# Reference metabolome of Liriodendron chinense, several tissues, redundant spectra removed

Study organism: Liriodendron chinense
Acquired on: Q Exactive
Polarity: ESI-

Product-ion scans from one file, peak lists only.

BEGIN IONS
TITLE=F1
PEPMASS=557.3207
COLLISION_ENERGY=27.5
61.9870 100
255.2324 2
END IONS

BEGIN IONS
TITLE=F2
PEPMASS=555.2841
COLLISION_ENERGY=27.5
71.0125 6
73.0283 1
78.9846 7
79.9560 10
80.9639 67
85.0283 3
87.0075 2
94.9796 15
97.0285 1
101.0235 3
106.9798 2
122.9748 4
125.0236 3
134.9747 5
148.9905 6
152.9853 6
164.9854 13
206.9960 2
225.0070 17
255.2325 2
299.0443 3
555.2841 100
END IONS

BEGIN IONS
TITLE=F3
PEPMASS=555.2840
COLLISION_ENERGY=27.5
71.0126 6
78.9846 5
79.9561 8
80.9639 60
85.0283 2
87.0075 3
94.9796 14
97.0282 2
101.0231 2
106.9795 3
122.9747 5
125.0232 3
134.9750 4
148.9906 5
152.9855 6
164.9856 11
206.9962 2
225.0069 17
243.0174 2
255.2325 4
299.0442 2
555.2840 100
END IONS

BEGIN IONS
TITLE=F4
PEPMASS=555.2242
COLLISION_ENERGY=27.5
59.0125 8
96.9590 21
121.0285 8
122.0367 7
133.0283 9
147.0443 15
149.0236 26
150.0314 62
159.0443 7
160.0522 14
161.0596 5
164.0472 12
165.0549 50
173.0598 6
175.0759 16
176.0475 7
177.0553 9
195.0658 23
329.1394 33
477.1920 100
478.1959 16
525.2131 15
END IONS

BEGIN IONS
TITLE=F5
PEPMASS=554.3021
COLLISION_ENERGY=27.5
59.0125 8
78.9578 6
80.9639 11
94.9797 2
225.0071 2
242.0791 2
279.2328 100
280.2365 10
504.3095 29
505.3132 4
END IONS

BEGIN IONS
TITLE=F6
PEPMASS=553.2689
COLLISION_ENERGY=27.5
71.0125 6
73.0282 2
78.9846 5
79.9560 8
80.9639 55
85.0283 2
87.0074 2
94.9796 15
101.0234 3
106.9796 3
122.9749 5
125.0233 2
134.9747 4
148.9904 5
152.9855 6
164.9854 10
182.9959 3
206.9960 3
225.0069 13
253.2181 2
299.0441 2
553.2686 100
END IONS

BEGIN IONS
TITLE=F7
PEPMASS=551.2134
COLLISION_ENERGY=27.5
59.0125 39
71.0125 32
85.0283 7
89.0232 32
101.0232 17
113.0233 12
119.0339 11
146.0364 47
149.0236 8
150.0313 13
161.0596 14
164.0471 38
165.0548 12
179.0704 100
180.0736 5
191.0553 6
195.0656 10
208.0374 7
223.0606 21
389.1632 7
521.2041 6
533.2035 6
END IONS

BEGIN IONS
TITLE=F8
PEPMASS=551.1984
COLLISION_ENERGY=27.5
59.0125 100
69.0333 6
71.0125 68
72.9918 6
73.0282 21
83.0127 8
85.0282 27
89.0231 37
97.0284 9
101.0232 46
103.0389 35
113.0233 6
119.0339 21
125.0234 42
143.0341 6
145.0500 6
153.0184 35
163.0604 36
168.0419 22
183.0656 7
247.0822 10
307.1035 28
END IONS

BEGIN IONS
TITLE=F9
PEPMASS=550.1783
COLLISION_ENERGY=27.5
59.0125 4
61.9870 100
71.0126 3
89.0232 2
179.0702 3
223.0607 3
388.1482 3
END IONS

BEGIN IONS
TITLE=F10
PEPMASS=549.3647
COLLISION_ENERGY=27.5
59.0125 100
71.0125 17
73.0282 12
83.0126 5
85.0282 9
89.0232 3
101.0232 15
113.0233 12
161.0446 4
173.0600 4
187.0395 4
187.0757 6
201.0550 13
201.0913 5
202.0627 8
229.0866 20
230.0942 29
345.3008 8
452.1684 6
489.3431 35
490.3465 6
507.3532 18
END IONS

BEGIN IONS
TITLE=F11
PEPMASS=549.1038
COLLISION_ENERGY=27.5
121.0284 100
122.0318 4
165.0184 53
166.0216 2
181.0651 3
197.0600 2
417.0971 2
549.1036 28
END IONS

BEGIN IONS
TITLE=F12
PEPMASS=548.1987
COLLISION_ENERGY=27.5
59.0125 7
61.9870 100
71.0126 2
END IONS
